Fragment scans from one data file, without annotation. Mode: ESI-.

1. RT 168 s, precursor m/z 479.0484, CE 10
479.0476[100]|433.0223[1]|96.9594[5]

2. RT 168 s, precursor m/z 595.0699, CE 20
498.1036[15]|498.0539[3]|497.1009[100]|479.0904[2]|410.0686[3]|378.0966[6]|377.0839[3]|376.0810[26]|344.1091[11]|326.0984[5]|96.9587[41]

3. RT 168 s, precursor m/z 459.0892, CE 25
369.0613[3]|330.0316[11]|258.0297[5]|240.0313[2]|218.0493[46]|201.0025[2]|128.0352[2]|89.0065[100]|84.0453[8]|70.9960[7]

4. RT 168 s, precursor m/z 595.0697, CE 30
497.1010[14]|379.0994[2]|378.0966[24]|377.0844[8]|376.0810[69]|358.0704[8]|345.1115[3]|344.1089[32]|327.1016[2]|326.0985[19]|286.0493[3]|275.0697[5]|269.0772[8]|257.0764[3]|254.0771[3]|234.8688[5]|232.8730[3]|200.0547[3]|175.0169[8]|143.0448[5]|128.0339[8]|96.9587[100]

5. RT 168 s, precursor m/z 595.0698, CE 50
234.8684[3]|197.0556[4]|179.0444[3]|175.0169[6]|153.0655[4]|143.0448[8]|128.0339[26]|123.0546[2]|96.9587[100]|89.0226[2]|79.9558[3]

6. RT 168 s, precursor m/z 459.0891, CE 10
459.0873[65]|330.0460[3]|218.0493[100]|89.0065[7]

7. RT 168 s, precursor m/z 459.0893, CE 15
459.0829[11]|330.0480[2]|330.0332[6]|218.0493[100]|89.0065[23]

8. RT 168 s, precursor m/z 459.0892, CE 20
369.0610[4]|330.0324[14]|240.0313[2]|218.0493[100]|89.0065[71]|84.0453[5]|70.9959[4]

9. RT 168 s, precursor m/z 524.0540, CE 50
126.9039[100]

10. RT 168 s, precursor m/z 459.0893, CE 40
258.0298[18]|240.0193[2]|128.0352[2]|89.0065[100]|84.0453[10]|70.9960[15]

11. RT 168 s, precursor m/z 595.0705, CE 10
595.0686[24]|498.1047[12]|498.0554[2]|497.1016[100]|290.0872[3]|96.9593[8]

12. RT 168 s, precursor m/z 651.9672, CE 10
651.9656[17]|126.9043[100]

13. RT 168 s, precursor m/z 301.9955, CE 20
301.9960[2]|285.0552[8]|240.0510[2]|183.0487[7]|182.0453[100]|138.0553[6]|128.0346[4]|110.0241[2]

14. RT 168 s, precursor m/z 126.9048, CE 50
126.9047[100]

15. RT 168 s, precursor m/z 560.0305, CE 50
126.9038[100]

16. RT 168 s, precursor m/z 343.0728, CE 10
343.0718[100]|325.0611[1]|307.0544[1]|296.9927[1]|285.0728[1]|263.1151[1]|262.9869[2]|214.8791[1]

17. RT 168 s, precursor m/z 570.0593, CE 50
269.9696[3]|252.0985[3]|225.9796[3]|169.9897[3]|126.9038[100]|96.9588[10]

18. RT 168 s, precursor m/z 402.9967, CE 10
402.9957[100]|323.0388[1]

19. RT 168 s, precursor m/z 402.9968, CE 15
402.9957[100]|323.0388[11]|291.0725[3]|226.9634[1]|204.9814[1]

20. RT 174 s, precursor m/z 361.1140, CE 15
361.1144[2]|180.0527[100]

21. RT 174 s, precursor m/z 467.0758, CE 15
467.0745[100]|380.0424[41]|291.0424[7]|182.0281[1]

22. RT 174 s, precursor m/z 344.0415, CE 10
344.0404[100]

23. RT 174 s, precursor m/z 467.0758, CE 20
467.0744[45]|380.0424[100]|291.0424[17]|182.0281[4]

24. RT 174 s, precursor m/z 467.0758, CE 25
467.0745[9]|380.0425[100]|291.0424[16]|182.0281[7]

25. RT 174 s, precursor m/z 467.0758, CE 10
467.0744[100]|380.0424[5]|291.0424[1]

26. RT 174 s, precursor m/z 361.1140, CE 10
361.1138[5]|180.0527[100]

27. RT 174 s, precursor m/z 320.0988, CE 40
272.0656[2]|180.0527[100]|165.0292[4]|163.0261[14]|151.0400[3]|137.0468[5]|135.0311[24]|110.0246[2]

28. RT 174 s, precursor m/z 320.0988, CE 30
272.0656[3]|241.0720[2]|202.0116[2]|180.0527[100]|163.0261[3]|135.0312[2]

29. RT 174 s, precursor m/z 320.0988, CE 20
320.0997[4]|244.0454[3]|180.0527[100]

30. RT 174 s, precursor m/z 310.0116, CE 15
310.0109[100]|292.0922[2]|282.0161[8]|242.9438[1]|238.8700[1]|237.9633[2]|237.8714[2]|210.9560[2]|180.8995[1]|180.0527[56]|174.9561[7]|154.9984[1]|111.0085[1]

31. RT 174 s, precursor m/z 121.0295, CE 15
121.0294[100]|93.0345[5]|75.0086[1]

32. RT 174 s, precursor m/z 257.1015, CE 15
257.1010[100]|221.8426[2]|199.0588[10]|181.0482[11]|117.0556[88]|59.0137[2]

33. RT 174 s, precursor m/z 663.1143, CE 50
239.0354[2]|238.0321[41]|220.0214[7]|218.0422[3]|195.0455[5]|194.0421[100]|192.0628[2]|168.0264[21]|167.0505[3]|166.0471[67]|148.0365[2]|128.0338[3]|111.0072[10]|110.0232[6]|96.9586[3]|87.0072[2]

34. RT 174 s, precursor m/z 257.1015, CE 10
257.1009[100]|244.9426[1]|221.8427[1]|213.9938[1]|212.9338[1]|199.0588[3]|181.0482[2]|117.0556[17]

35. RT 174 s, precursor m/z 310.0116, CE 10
310.0108[100]|292.0918[1]|282.0161[1]|242.9438[3]|237.9630[1]|237.8712[1]|220.9230[1]|210.9561[1]|180.8996[1]|180.0526[8]|176.9804[1]|174.9561[4]|154.9982[1]

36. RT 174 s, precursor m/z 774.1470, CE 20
445.0924[68]|358.0605[13]|328.0454[100]|269.0603[37]|182.0281[13]|175.0248[10]|113.0242[11]

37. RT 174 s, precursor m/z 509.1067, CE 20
368.9773[5]|332.9929[2]|328.0455[100]|264.9668[4]|252.9668[4]

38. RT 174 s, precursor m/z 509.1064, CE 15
368.9782[6]|328.0454[100]

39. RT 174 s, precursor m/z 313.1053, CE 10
313.1044[100]|244.9676[1]|200.9654[1]|175.0246[1]|137.0244[1]|135.0312[3]|113.0243[1]

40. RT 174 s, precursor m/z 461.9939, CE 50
238.0325[27]|220.0217[7]|218.0425[4]|195.0461[6]|194.0426[100]|192.0629[2]|172.0604[3]|168.0269[22]|167.0509[4]|166.0476[88]|164.0317[3]|148.0369[3]|138.0160[2]|128.0343[4]|116.0703[2]|111.0078[13]|100.0392[3]|96.9591[50]|87.0076[4]|78.9579[4]

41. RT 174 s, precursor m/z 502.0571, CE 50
243.1126[2]|200.0578[4]|166.0972[24]|148.0388[2]|133.0281[10]|132.0202[4]|123.0433[2]|96.9587[100]|93.0329[3]|79.9557[2]

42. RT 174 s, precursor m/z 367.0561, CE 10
367.0555[14]|331.0785[100]|320.9800[3]|218.9969[3]|199.0358[2]

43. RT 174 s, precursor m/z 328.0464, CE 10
328.0454[100]|134.0468[1]

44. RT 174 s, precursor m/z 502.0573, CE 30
458.0674[5]|403.9762[2]|381.9944[10]|360.0992[4]|338.1172[10]|304.1295[3]|261.1427[2]|260.1395[22]|243.1130[6]|166.0972[13]|152.9284[6]|96.9587[100]

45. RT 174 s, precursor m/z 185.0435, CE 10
185.0436[41]|156.8948[4]|117.0556[100]

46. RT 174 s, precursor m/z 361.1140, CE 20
180.0527[100]

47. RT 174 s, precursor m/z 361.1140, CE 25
180.0527[100]|113.0243[2]

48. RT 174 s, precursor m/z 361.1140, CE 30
180.0527[100]|163.0261[3]|135.0311[3]|113.0243[2]

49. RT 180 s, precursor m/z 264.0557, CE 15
264.0550[100]|124.0073[5]

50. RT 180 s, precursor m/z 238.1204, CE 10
238.1199[100]|212.9718[1]|194.9611[1]|181.0367[10]|109.0406[1]

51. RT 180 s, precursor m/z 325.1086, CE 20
325.1077[100]|267.0737[2]

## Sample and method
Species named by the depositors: Homo sapiens
Dataset: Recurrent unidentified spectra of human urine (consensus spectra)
